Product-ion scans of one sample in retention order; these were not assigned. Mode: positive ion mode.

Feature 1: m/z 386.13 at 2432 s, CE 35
368.15 ... 100 / 314.12 ... 3

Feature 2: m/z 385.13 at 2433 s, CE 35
367.14 ... 100 / 313.11 ... 2

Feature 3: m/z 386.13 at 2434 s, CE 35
368.12 ... 100 / 314.11 ... 3

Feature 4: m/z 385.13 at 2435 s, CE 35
367.15 ... 100 / 313.11 ... 2

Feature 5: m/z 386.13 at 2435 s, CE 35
368.14 ... 100 / 314.20 ... 4

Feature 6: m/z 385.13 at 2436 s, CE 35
367.16 ... 100 / 313.14 ... 2

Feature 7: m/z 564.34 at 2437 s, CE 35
547.37 ... 100 / 546.35 ... 16 / 536.68 ... 38 / 534.86 ... 52 / 532.73 ... 16 / 523.63 ... 16 / 521.49 ... 22 / 517.97 ... 23 / 509.08 ... 22 / 507.63 ... 15 / 505.46 ... 31 / 492.16 ... 14 / 491.30 ... 51 / 473.41 ... 43 / 461.01 ... 14 / 438.69 ... 12 / 421.53 ... 12 / 399.37 ... 12 / 367.23 ... 13 / 351.23 ... 18 / 349.25 ... 32 / 269.20 ... 13

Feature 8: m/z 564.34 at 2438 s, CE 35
549.67 ... 28 / 547.37 ... 88 / 546.32 ... 23 / 536.29 ... 16 / 533.25 ... 14 / 528.47 ... 10 / 518.44 ... 10 / 517.73 ... 12 / 509.31 ... 34 / 505.41 ... 16 / 504.01 ... 16 / 492.34 ... 22 / 491.37 ... 78 / 474.00 ... 18 / 473.13 ... 100 / 461.30 ... 13 / 446.04 ... 14 / 431.21 ... 12 / 371.03 ... 10 / 349.31 ... 36 / 309.24 ... 15 / 269.20 ... 41

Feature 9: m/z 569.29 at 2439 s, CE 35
551.28 ... 24 / 483.26 ... 100 / 471.29 ... 12 / 457.26 ... 5 / 407.28 ... 4

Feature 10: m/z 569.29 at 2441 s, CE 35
551.27 ... 25 / 483.27 ... 100 / 471.27 ... 14 / 457.29 ... 5 / 453.25 ... 2 / 407.27 ... 5

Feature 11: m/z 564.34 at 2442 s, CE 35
546.52 ... 75 / 543.17 ... 27 / 537.28 ... 49 / 536.40 ... 38 / 534.70 ... 29 / 519.99 ... 39 / 509.32 ... 36 / 508.21 ... 28 / 505.43 ... 55 / 504.32 ... 25 / 499.30 ... 26 / 492.27 ... 68 / 491.44 ... 100 / 490.23 ... 52 / 473.36 ... 45 / 464.25 ... 55 / 441.19 ... 35 / 427.51 ... 36 / 402.00 ... 27 / 393.41 ... 33 / 269.18 ... 48 / 257.20 ... 37

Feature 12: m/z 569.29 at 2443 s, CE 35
551.29 ... 26 / 483.28 ... 100 / 471.28 ... 15 / 457.27 ... 6 / 431.34 ... 3 / 407.32 ... 4

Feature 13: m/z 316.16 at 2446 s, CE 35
298.18 ... 10 / 260.15 ... 100 / 259.18 ... 33 / 258.30 ... 5 / 232.26 ... 2 / 192.14 ... 5 / 191.15 ... 3

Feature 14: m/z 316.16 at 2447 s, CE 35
298.23 ... 11 / 260.12 ... 100 / 259.19 ... 36 / 258.28 ... 6 / 232.26 ... 2 / 192.17 ... 5 / 191.14 ... 3

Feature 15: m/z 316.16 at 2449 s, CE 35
298.19 ... 10 / 260.14 ... 100 / 259.15 ... 29 / 258.29 ... 5 / 242.23 ... 2 / 192.20 ... 5 / 191.17 ... 3

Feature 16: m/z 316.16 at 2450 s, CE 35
298.14 ... 12 / 260.15 ... 100 / 259.20 ... 30 / 258.37 ... 6 / 192.15 ... 5 / 191.13 ... 3

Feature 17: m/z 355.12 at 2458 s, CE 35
337.22 ... 5 / 327.17 ... 8 / 285.14 ... 11 / 229.05 ... 3 / 211.14 ... 6 / 183.12 ... 2 / 179.06 ... 8 / 153.06 ... 100

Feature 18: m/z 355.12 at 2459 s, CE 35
337.19 ... 4 / 327.13 ... 8 / 285.09 ... 11 / 229.10 ... 3 / 211.10 ... 6 / 183.09 ... 2 / 179.06 ... 7 / 153.03 ... 100

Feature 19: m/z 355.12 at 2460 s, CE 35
337.12 ... 3 / 327.25 ... 8 / 285.10 ... 11 / 267.14 ... 2 / 229.05 ... 3 / 211.11 ... 6 / 183.15 ... 2 / 179.03 ... 8 / 153.04 ... 100

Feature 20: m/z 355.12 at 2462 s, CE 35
337.15 ... 3 / 327.15 ... 8 / 285.09 ... 10 / 267.15 ... 2 / 229.13 ... 3 / 211.07 ... 5 / 183.14 ... 2 / 179.07 ... 8 / 153.06 ... 100

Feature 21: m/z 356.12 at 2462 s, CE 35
338.19 ... 3 / 328.20 ... 7 / 327.14 ... 4 / 286.08 ... 8 / 285.05 ... 7 / 230.14 ... 2 / 229.03 ... 2 / 212.08 ... 4 / 211.08 ... 4 / 180.09 ... 4 / 179.02 ... 7 / 154.05 ... 37 / 153.03 ... 100

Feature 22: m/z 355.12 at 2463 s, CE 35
337.16 ... 4 / 327.12 ... 8 / 285.08 ... 10 / 229.06 ... 3 / 211.06 ... 5 / 179.11 ... 8 / 153.10 ... 100

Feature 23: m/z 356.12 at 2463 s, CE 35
338.20 ... 5 / 328.14 ... 10 / 286.16 ... 12 / 285.06 ... 4 / 268.19 ... 2 / 230.15 ... 3 / 212.10 ... 5 / 211.07 ... 3 / 184.14 ... 3 / 180.08 ... 5 / 179.05 ... 8 / 154.07 ... 45 / 153.05 ... 100

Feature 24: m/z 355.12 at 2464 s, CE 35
337.16 ... 3 / 327.22 ... 8 / 285.16 ... 11 / 229.07 ... 4 / 211.17 ... 6 / 183.12 ... 2 / 179.10 ... 7 / 153.05 ... 100

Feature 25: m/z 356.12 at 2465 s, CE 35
338.11 ... 5 / 328.16 ... 10 / 286.20 ... 12 / 285.14 ... 4 / 268.17 ... 2 / 230.13 ... 3 / 229.06 ... 2 / 212.14 ... 6 / 211.08 ... 4 / 184.14 ... 2 / 180.12 ... 5 / 179.06 ... 7 / 154.03 ... 50 / 153.04 ... 100

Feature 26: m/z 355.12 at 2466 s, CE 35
337.10 ... 5 / 327.18 ... 9 / 285.16 ... 12 / 267.14 ... 2 / 229.11 ... 4 / 211.11 ... 5 / 183.16 ... 2 / 179.05 ... 7 / 153.02 ... 100

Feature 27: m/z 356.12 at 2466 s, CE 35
338.19 ... 6 / 328.13 ... 10 / 286.10 ... 12 / 285.18 ... 5 / 268.15 ... 2 / 230.09 ... 3 / 212.16 ... 5 / 211.11 ... 3 / 180.04 ... 5 / 179.06 ... 6 / 154.11 ... 46 / 153.04 ... 100

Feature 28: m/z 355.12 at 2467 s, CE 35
337.19 ... 6 / 327.14 ... 8 / 285.16 ... 10 / 267.09 ... 2 / 229.12 ... 3 / 211.08 ... 6 / 183.16 ... 2 / 179.05 ... 9 / 153.00 ... 100

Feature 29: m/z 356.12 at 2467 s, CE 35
338.13 ... 9 / 337.18 ... 3 / 328.22 ... 9 / 327.17 ... 2 / 286.10 ... 9 / 285.18 ... 5 / 284.20 ... 2 / 268.09 ... 2 / 230.17 ... 3 / 229.09 ... 2 / 212.17 ... 5 / 211.09 ... 3 / 180.16 ... 4 / 179.07 ... 8 / 154.05 ... 42 / 153.07 ... 100

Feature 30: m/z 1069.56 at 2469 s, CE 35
1054.21 ... 9 / 1051.50 ... 39 / 1041.48 ... 8 / 1040.57 ... 15 / 1024.08 ... 8 / 1023.46 ... 45 / 1007.45 ... 15 / 1000.02 ... 10 / 998.46 ... 10 / 922.71 ... 23 / 907.44 ... 41 / 885.41 ... 9 / 853.49 ... 12 / 759.57 ... 19 / 748.04 ... 12 / 731.22 ... 9 / 715.29 ... 10 / 713.43 ... 100 / 679.44 ... 15 / 597.42 ... 16 / 463.41 ... 15 / 447.70 ... 30

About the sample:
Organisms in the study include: Glycyrrhiza glabra, Glycyrrhiza pallidiflora, Glycyrrhiza uralensis
MS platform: LTQ-FT (Thermo Fisher Scientific)
Sample: isolate: KDRI2022_SE34_GG0001; tissue: leaf; organism: Glycyrrhiza glabra
Study: Comparison of leaf metabolits among Glycyrrhiza species
Repository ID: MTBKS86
